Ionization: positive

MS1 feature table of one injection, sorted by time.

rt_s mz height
456 713.416 8.5e1
456 1098.562 8.4e1
456 1097.563 7.5e1
456 355.245 6.8e1
456 1044.662 6.5e1
456 267.070 6.4e1
456 313.241 4.5e1
456 389.170 4.1e1
456 167.142 3.9e1
456 608.470 3.3e1
456 597.321 3.0e1
456 521.310 2.0e1
456 525.387 2.0e1
456 594.271 1.6e1
456 111.080 1.6e1
456 699.437 7.3e1
456 1045.652 7.2e1
456 348.277 7.2e1
456 133.103 6.7e1
456 135.118 6.3e1
456 596.304 5.4e1
456 167.146 5.3e1
456 259.207 4.5e1
456 589.451 4.2e1
456 723.405 3.9e1
456 661.491 3.7e1
456 481.324 3.3e1
456 696.388 3.2e1
456 885.259 2.2e1
456 1048.662 2.2e1
456 471.347 1.8e1
456 123.116 1.7e1
457 362.294 5.5e1
457 151.114 4.8e1
457 367.156 4.7e1
457 851.545 4.0e1
457 612.309 3.6e1
457 852.562 2.3e1
457 726.396 1.8e1
457 882.480 1.7e1
458 128.952 4.5e1
458 323.088 2.1e1
459 141.966 3.1e1
459 309.166 2.5e1
460 598.323 8.0e1
460 149.137 2.5e1
461 600.310 2.5e1
461 749.301 6.4e1
461 601.320 3.0e1
461 467.269 2.9e1
461 239.070 2.2e1
462 137.135 8.1e1
462 135.118 6.4e1
462 480.236 5.8e1
462 750.316 5.4e1
462 121.103 4.4e1
462 752.326 3.5e1
462 478.240 2.6e1
462 762.315 1.5e1
462 119.086 7.1e1
462 133.104 6.0e1
462 268.082 4.5e1
462 105.071 3.8e1
462 536.152 3.4e1
462 215.164 3.3e1
462 270.093 3.2e1
462 123.082 2.5e1
462 137.098 2.1e1
462 740.365 2.0e1
462 107.087 1.6e1
463 227.126 1.9e1
463 524.274 1.9e1
467 115.965 1.6e1
467 112.961 1.5e1
468 139.992 2.0e1
468 115.968 1.8e1
470 186.958 4.6e1
472 110.019 2.6e1
473 154.989 2.3e1
474 111.985 2.4e1
475 617.233 2.9e1
475 524.268 2.2e1
475 139.995 1.7e1
475 100.510 1.5e1
476 602.360 7.3e1
476 680.276 6.8e1
476 682.282 6.1e1
476 576.199 2.6e1
476 505.283 5.6e1
476 641.248 3.4e1
476 249.059 3.0e1
476 620.242 2.2e1
477 637.250 3.0e1
478 513.291 7.1e1
478 636.234 5.7e1
478 566.314 3.0e1
478 1223.590 2.5e1
478 312.118 2.4e1
478 299.241 5.5e1
478 605.297 4.9e1
478 485.298 4.7e1
478 273.223 2.1e1
478 249.064 2.0e1
479 547.296 6.1e1
479 511.279 2.6e1
480 139.989 1.7e1
483 169.981 2.2e1
483 154.992 2.7e1
483 679.276 2.3e1
484 549.304 5.2e1
484 557.173 3.6e1
484 115.966 2.1e1
485 186.961 4.5e1
485 257.227 1.6e1
485 885.253 1.6e1
486 301.254 4.5e1
486 171.997 1.5e1
486 100.511 1.7e1
488 111.983 3.3e1
488 149.027 1.9e1
489 154.995 2.0e1
489 139.992 1.9e1
490 139.988 2.3e1
491 184.983 2.0e1
492 130.968 5.8e1
492 128.954 5.7e1
492 156.971 1.9e1
494 169.979 2.2e1
496 141.964 4.2e1
498 154.994 2.0e1
498 241.885 1.9e1
500 128.951 4.4e1
501 186.960 4.9e1
502 100.508 1.7e1
502 154.988 2.2e1
506 115.969 2.3e1
506 171.994 1.5e1
506 605.303 2.6e1
506 678.249 1.6e1
507 636.230 3.5e1
507 565.308 2.8e1
507 299.237 2.5e1
507 547.296 4.4e1
508 169.979 2.1e1
509 139.991 2.1e1
510 265.108 3.7e1
512 169.982 2.0e1
514 182.983 1.9e1
514 100.508 1.6e1
517 241.885 2.0e1
519 111.986 2.1e1
519 130.969 6.8e1
519 113.966 5.9e1
520 128.954 5.7e1
520 265.109 5.4e1
521 141.962 4.9e1
522 111.989 1.9e1
522 111.521 1.8e1
522 184.987 1.8e1
528 141.961 4.2e1
528 467.287 2.1e1
529 111.523 1.9e1
530 111.984 2.4e1
531 288.296 1.7e1
533 333.203 2.6e1
534 275.204 6.3e1
534 333.208 2.9e1
535 154.994 2.2e1
535 184.991 1.8e1
535 111.983 1.6e1
536 288.292 2.6e1
536 139.993 2.5e1
536 115.969 1.8e1
537 100.509 2.1e1
538 111.987 2.3e1
539 141.960 3.9e1
539 241.890 1.6e1
540 467.270 1.6e1
541 279.241 1.6e1
541 115.966 2.0e1
542 169.977 1.7e1
544 112.965 1.7e1
546 389.354 2.4e1
546 425.136 8.4e1
546 488.266 6.2e1
546 724.229 5.2e1
546 829.290 4.2e1
546 295.084 2.4e1
546 119.051 2.3e1
546 102.090 2.1e1
546 129.054 2.1e1
546 247.008 1.8e1
547 281.106 8.0e1
547 487.108 5.5e1
547 366.040 3.9e1
547 323.045 3.2e1
547 440.101 2.9e1
547 608.724 2.6e1
547 265.108 2.0e1
547 415.133 1.7e1
547 222.051 2.0e1
550 111.987 3.0e1
551 391.284 1.8e1
552 258.245 4.7e1
552 184.986 1.8e1
553 182.984 2.2e1
554 100.509 1.9e1
555 139.990 2.3e1
555 111.988 2.1e1
555 277.186 2.1e1
556 130.967 4.7e1
557 337.275 1.7e1
560 139.991 2.7e1
561 154.992 2.2e1
562 111.979 2.3e1
563 288.296 4.1e1
563 184.987 1.7e1
566 154.991 2.5e1
566 115.965 2.4e1
570 141.961 4.1e1
570 139.989 3.0e1
570 100.508 1.8e1
574 130.967 4.2e1
574 333.209 3.3e1
574 330.268 1.6e1
574 169.979 2.0e1
574 241.887 1.8e1
575 275.202 4.1e1
579 111.520 1.8e1
582 333.206 3.9e1
582 275.207 3.0e1
584 293.222 2.1e1
584 115.969 1.8e1
586 141.963 4.8e1
586 241.888 1.9e1
586 953.105 2.0e1
587 113.964 4.8e1
587 143.963 1.6e1
587 943.910 1.9e1
588 1191.393 1.9e1
588 1179.884 1.8e1
588 1179.399 2.8e1
588 182.974 2.1e1
588 943.713 1.8e1
588 944.113 1.6e1
588 953.295 1.6e1
589 1191.642 1.6e1
589 258.885 1.6e1
590 169.981 1.6e1
591 186.962 4.5e1
591 154.990 2.6e1
591 111.985 2.1e1
591 333.206 2.0e1
591 293.213 1.7e1
592 139.992 2.7e1
592 130.970 4.6e1
592 111.983 1.7e1
593 100.509 2.3e1
593 128.953 4.3e1
593 241.887 1.8e1
594 186.957 3.6e1
594 953.695 1.5e1
595 130.967 4.5e1
598 186.962 3.7e1
598 154.991 1.7e1
598 143.960 1.7e1
599 184.986 2.0e1
602 154.995 1.8e1
602 111.981 2.1e1
603 141.963 4.1e1
604 119.087 2.1e1
604 110.018 3.2e1
605 184.987 1.7e1
607 143.965 1.7e1
608 130.967 3.7e1
608 186.959 3.7e1
610 360.313 3.6e1
611 346.297 6.2e1
611 182.978 2.0e1
611 135.117 2.0e1
611 154.985 2.0e1
612 139.990 2.4e1
612 335.219 2.0e1
612 295.235 1.7e1
612 111.987 1.6e1
613 141.958 4.0e1
615 130.970 3.7e1
615 1032.540 3.6e1
615 154.995 2.5e1
615 111.521 2.3e1
616 135.117 2.2e1
616 381.264 6.0e1
616 297.244 2.4e1
617 346.301 5.9e1
617 360.319 5.6e1
617 415.219 3.1e1
619 568.239 4.2e1
619 615.313 3.5e1
619 279.237 3.3e1
619 772.309 3.0e1
619 741.286 2.2e1
619 732.805 2.1e1
619 726.297 1.7e1
619 480.303 1.7e1
619 1047.026 1.5e1
619 1382.715 8.2e1
619 243.212 7.6e1
619 571.240 7.0e1
619 1381.214 6.6e1
619 569.244 6.2e1
619 1335.750 5.7e1
619 703.346 4.0e1
619 730.794 3.3e1
619 285.120 3.3e1
619 839.426 3.3e1
619 1069.481 2.6e1
619 575.271 2.4e1
619 729.306 2.1e1
619 716.341 2.1e1
619 1410.687 2.1e1
619 453.245 2.0e1
619 1409.169 1.8e1
620 722.441 7.7e1
620 673.312 6.8e1
620 702.362 6.8e1
620 1354.769 4.9e1
620 615.301 4.1e1
620 731.789 3.4e1
620 696.841 2.7e1
620 269.177 2.5e1
620 781.295 1.9e1
620 365.650 2.6e1
620 616.321 1.8e1
622 474.246 3.8e1
622 184.986 2.1e1
622 113.014 1.6e1
623 390.322 2.9e1
623 404.341 2.3e1
623 381.262 5.9e1
623 141.965 3.6e1
624 110.020 2.7e1
626 450.232 1.7e1
626 1032.538 2.5e1
626 432.220 2.1e1
627 498.268 3.0e1
627 336.264 2.7e1
627 1048.535 2.3e1
628 186.965 3.8e1
628 516.312 2.7e1
628 618.239 1.7e1
629 617.247 4.4e1
629 286.625 3.0e1
629 452.244 6.8e1
629 412.211 4.4e1
629 546.285 2.8e1
629 287.624 2.4e1
630 154.987 1.6e1
631 115.968 2.4e1
632 139.989 3.1e1
632 154.993 2.1e1
632 184.991 1.8e1
633 184.985 1.8e1
633 141.964 4.4e1
634 100.510 2.0e1
634 186.961 3.1e1
634 735.300 2.7e1
634 781.294 1.8e1
635 471.078 2.7e1
635 229.144 1.9e1
635 275.208 1.8e1
635 365.649 1.8e1
635 1046.027 5.0e1
635 715.330 4.6e1
635 571.250 4.3e1
635 593.250 4.2e1
635 703.338 4.2e1
635 728.299 4.1e1
635 279.231 3.9e1
635 1720.915 3.7e1
635 1335.740 3.7e1
635 1042.025 3.5e1
635 293.209 3.4e1
635 726.306 3.1e1
635 772.301 3.0e1
635 731.788 2.9e1
635 286.121 2.6e1
635 840.438 2.3e1
635 716.352 2.1e1
635 163.065 2.1e1
635 692.308 1.8e1
635 1071.491 1.6e1
636 633.277 5.9e1
636 1271.663 4.1e1
636 263.235 3.9e1
636 779.304 3.1e1
636 741.286 2.6e1
636 479.300 2.1e1
636 717.343 1.7e1
636 703.116 1.6e1
636 673.309 8.3e1
